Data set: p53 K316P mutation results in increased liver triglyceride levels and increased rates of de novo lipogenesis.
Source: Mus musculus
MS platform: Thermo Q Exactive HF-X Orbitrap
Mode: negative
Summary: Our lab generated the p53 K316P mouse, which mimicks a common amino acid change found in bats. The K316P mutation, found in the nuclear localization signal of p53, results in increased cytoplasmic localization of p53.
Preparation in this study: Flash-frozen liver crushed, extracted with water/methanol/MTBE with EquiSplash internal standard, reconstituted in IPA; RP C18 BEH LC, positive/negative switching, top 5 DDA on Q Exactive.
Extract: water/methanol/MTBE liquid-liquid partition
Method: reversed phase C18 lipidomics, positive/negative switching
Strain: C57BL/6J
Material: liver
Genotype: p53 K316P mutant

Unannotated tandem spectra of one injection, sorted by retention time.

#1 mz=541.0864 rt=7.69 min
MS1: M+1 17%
```text
59.090, 0.050
170.218, 0.056
213.014, 0.754
217.048, 0.179
351.999, 0.066
497.095, 1.000
510.890, 0.067
```

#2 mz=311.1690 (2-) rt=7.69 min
```text
60.107, 0.010
60.986, 0.022
73.316, 0.012
93.921, 0.010
136.909, 0.012
162.017, 0.012
183.011, 0.115
184.019, 0.015
217.021, 0.017
250.992, 0.022
283.567, 0.014
290.983, 0.064
302.240, 0.026
311.169, 1.000
```

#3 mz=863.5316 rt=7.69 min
```text
60.983, 0.746
213.014, 1.000
435.020, 0.519
450.750, 0.463
```

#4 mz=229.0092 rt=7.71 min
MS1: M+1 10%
```text
229.009, 1.000
```

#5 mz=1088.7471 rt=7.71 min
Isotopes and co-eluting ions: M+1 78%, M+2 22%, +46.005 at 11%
```text
76.062, 0.127
89.948, 0.141
101.071, 0.127
143.118, 0.195
155.082, 0.291
169.098, 0.127
183.112, 0.141
186.124, 0.270
197.129, 0.395
214.866, 1.000
221.022, 0.122
224.927, 0.112
239.176, 0.129
256.204, 0.196
310.215, 0.134
508.346, 0.162
893.621, 0.228
980.069, 0.157
1088.746, 0.177
```

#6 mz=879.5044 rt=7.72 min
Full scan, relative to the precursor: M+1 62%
```text
152.322, 1.000
```

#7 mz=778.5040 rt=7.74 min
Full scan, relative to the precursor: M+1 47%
```text
74.069, 0.190
142.906, 0.207
203.879, 0.215
214.941, 0.220
217.155, 1.000
242.285, 0.260
255.234, 0.299
667.551, 0.261
```

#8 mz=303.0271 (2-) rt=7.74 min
```text
60.701, 0.157
84.428, 0.112
216.990, 0.296
217.144, 0.526
223.266, 0.109
254.985, 0.195
257.022, 1.000
262.993, 0.188
282.981, 0.401
```

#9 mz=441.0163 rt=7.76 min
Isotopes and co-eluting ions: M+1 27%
```text
96.959, 0.109
160.078, 0.043
171.162, 0.042
199.067, 0.050
290.841, 0.047
441.017, 1.000
```

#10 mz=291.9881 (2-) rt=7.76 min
```text
60.991, 0.041
228.025, 1.000
291.988, 0.986
```

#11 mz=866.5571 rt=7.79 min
```text
60.988, 1.000
100.815, 0.430
302.237, 0.929
```

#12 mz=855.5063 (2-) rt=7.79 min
```text
59.558, 0.372
60.987, 1.000
78.794, 0.439
92.417, 0.422
119.413, 0.408
157.574, 0.403
177.953, 0.433
302.187, 0.667
702.801, 0.616
```

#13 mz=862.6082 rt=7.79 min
```text
60.984, 1.000
117.013, 0.520
127.972, 0.512
213.014, 0.981
302.239, 0.921
555.315, 0.544
```

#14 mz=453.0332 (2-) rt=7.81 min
```text
57.586, 0.047
60.761, 0.051
60.823, 0.092
73.646, 0.056
92.994, 0.057
99.126, 0.048
143.010, 0.174
198.871, 0.051
210.310, 0.050
213.014, 0.449
215.583, 0.335
336.450, 0.051
453.034, 1.000
```

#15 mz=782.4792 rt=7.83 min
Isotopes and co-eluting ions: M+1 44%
```text
60.923, 0.193
61.040, 0.143
128.899, 0.159
214.995, 0.239
215.019, 1.000
255.236, 0.155
547.474, 0.138
751.957, 0.155
```

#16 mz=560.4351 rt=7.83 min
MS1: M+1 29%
```text
60.921, 0.116
89.897, 0.073
113.964, 0.076
214.994, 0.448
215.018, 0.174
333.210, 0.093
517.232, 0.080
560.434, 1.000
```

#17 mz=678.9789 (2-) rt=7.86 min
```text
60.730, 0.247
69.174, 0.097
166.992, 1.000
216.662, 0.445
243.582, 0.114
314.986, 0.196
387.739, 0.104
414.815, 0.111
```

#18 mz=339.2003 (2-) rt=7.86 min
```text
57.426, 0.024
60.988, 0.057
63.937, 0.021
70.504, 0.019
79.632, 0.019
119.716, 0.022
129.945, 0.022
158.516, 0.018
183.012, 0.083
278.986, 0.049
290.987, 0.041
298.993, 0.049
300.476, 0.024
318.982, 0.035
339.201, 1.000
```

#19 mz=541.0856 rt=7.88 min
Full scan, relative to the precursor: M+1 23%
```text
84.889, 0.047
213.014, 0.597
217.026, 0.085
217.051, 0.105
257.004, 0.055
344.245, 0.047
497.096, 1.000
```

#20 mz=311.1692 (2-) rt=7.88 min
```text
53.669, 0.011
56.554, 0.012
59.055, 0.011
60.634, 0.020
66.304, 0.010
91.338, 0.012
99.126, 0.011
108.579, 0.011
126.328, 0.011
183.012, 0.086
184.019, 0.020
218.953, 0.024
221.117, 0.011
241.073, 0.012
244.983, 0.014
271.000, 0.024
290.983, 0.075
311.169, 1.000
329.700, 0.013
```

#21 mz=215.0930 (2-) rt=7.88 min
```text
60.635, 0.218
105.169, 0.124
112.985, 0.144
116.996, 0.139
121.699, 0.111
122.893, 0.272
125.872, 0.654
128.995, 0.375
157.862, 0.131
166.992, 0.661
167.007, 0.109
186.897, 0.260
192.278, 0.142
194.988, 1.000
195.005, 0.166
218.938, 0.292
```

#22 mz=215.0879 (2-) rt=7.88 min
```text
51.471, 0.146
51.882, 0.141
73.195, 0.128
84.651, 0.124
116.995, 0.206
122.893, 0.551
125.872, 0.770
128.995, 0.287
143.896, 0.140
149.001, 0.138
157.862, 0.253
160.781, 0.138
163.953, 0.127
164.995, 0.165
166.992, 0.649
186.897, 0.474
194.988, 1.000
195.005, 0.210
218.927, 0.348
218.950, 0.252
```

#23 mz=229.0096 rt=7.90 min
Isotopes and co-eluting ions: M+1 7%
```text
229.009, 1.000
```

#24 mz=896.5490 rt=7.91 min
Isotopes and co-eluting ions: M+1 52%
```text
92.069, 0.871
211.831, 0.620
289.681, 0.766
301.216, 1.000
691.222, 0.710
```

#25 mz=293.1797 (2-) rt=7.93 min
```text
96.959, 0.538
193.159, 0.031
229.029, 0.041
252.989, 0.030
272.999, 0.041
293.179, 1.000
```

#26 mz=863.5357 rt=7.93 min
```text
60.989, 0.696
213.014, 1.000
260.962, 0.321
277.299, 0.342
286.227, 0.337
289.980, 0.365
808.265, 0.383
```

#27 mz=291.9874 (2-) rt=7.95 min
```text
60.987, 0.039
228.025, 0.957
291.987, 1.000
```

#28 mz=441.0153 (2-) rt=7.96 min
```text
57.279, 0.029
60.811, 0.066
89.937, 0.038
96.959, 0.057
188.606, 0.035
215.670, 0.232
221.075, 0.033
441.017, 1.000
457.220, 0.038
```

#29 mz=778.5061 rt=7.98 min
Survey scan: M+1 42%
```text
60.989, 0.910
131.866, 0.395
210.049, 0.534
302.239, 1.000
313.889, 0.421
323.389, 0.527
367.951, 0.586
377.367, 0.472
386.456, 0.494
691.458, 0.566
703.345, 0.602
```

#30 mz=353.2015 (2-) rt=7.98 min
```text
50.648, 0.042
56.553, 0.041
60.991, 0.083
69.167, 0.036
77.975, 0.037
89.868, 0.042
96.959, 0.384
101.968, 0.040
122.975, 0.049
202.127, 0.040
266.985, 0.107
301.447, 0.047
312.009, 0.046
312.992, 0.061
332.988, 0.085
353.201, 1.000
```

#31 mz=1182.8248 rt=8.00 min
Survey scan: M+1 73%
```text
94.603, 0.171
117.611, 0.176
179.242, 0.163
197.130, 0.195
215.584, 1.000
215.610, 0.225
277.931, 0.188
467.319, 0.220
```

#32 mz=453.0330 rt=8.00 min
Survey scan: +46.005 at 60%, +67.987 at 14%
```text
60.987, 0.077
107.938, 0.051
143.010, 0.234
213.014, 0.468
453.035, 1.000
```

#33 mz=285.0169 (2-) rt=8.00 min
```text
60.989, 0.124
80.989, 0.054
97.487, 0.051
125.604, 0.055
176.562, 0.048
178.992, 0.086
216.990, 0.161
244.985, 0.239
257.022, 1.000
264.988, 0.297
302.234, 0.114
```

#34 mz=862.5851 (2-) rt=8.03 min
```text
302.188, 1.000
435.025, 0.939
475.233, 0.512
939.569, 0.517
```

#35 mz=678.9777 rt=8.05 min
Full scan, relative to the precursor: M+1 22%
```text
60.988, 0.214
60.991, 0.091
69.094, 0.090
102.107, 0.075
105.033, 0.105
166.992, 1.000
314.987, 0.152
429.879, 0.109
```

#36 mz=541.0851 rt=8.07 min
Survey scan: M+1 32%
```text
74.957, 0.042
79.889, 0.042
145.988, 0.065
173.096, 0.048
202.931, 0.045
213.014, 0.682
217.036, 0.184
234.075, 0.042
328.237, 0.051
398.886, 0.044
497.096, 1.000
```

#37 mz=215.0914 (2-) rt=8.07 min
```text
53.407, 0.096
60.635, 0.210
64.458, 0.114
101.421, 0.122
116.995, 0.272
122.893, 0.378
125.872, 0.441
128.994, 0.270
157.863, 0.141
159.141, 0.121
166.992, 0.708
174.999, 0.135
186.897, 0.276
194.987, 1.000
195.005, 0.172
204.142, 0.115
218.930, 0.159
218.951, 0.219
221.830, 0.123
```

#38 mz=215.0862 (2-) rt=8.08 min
```text
57.124, 0.159
60.634, 0.209
63.239, 0.141
89.477, 0.117
116.995, 0.178
122.893, 0.302
125.872, 0.454
128.995, 0.393
149.002, 0.136
157.862, 0.212
166.992, 0.560
183.311, 0.147
186.897, 0.568
193.588, 0.147
194.987, 1.000
195.005, 0.284
218.935, 0.415
```

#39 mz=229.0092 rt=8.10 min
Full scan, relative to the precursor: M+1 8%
```text
229.009, 1.000
```

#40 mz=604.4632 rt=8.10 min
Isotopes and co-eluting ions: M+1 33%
```text
60.966, 0.329
73.015, 0.150
93.885, 0.123
95.929, 0.132
98.000, 0.147
214.847, 0.942
214.872, 0.324
259.173, 0.141
269.243, 0.162
280.834, 0.154
335.002, 0.158
350.238, 0.811
392.245, 0.182
604.466, 1.000
```
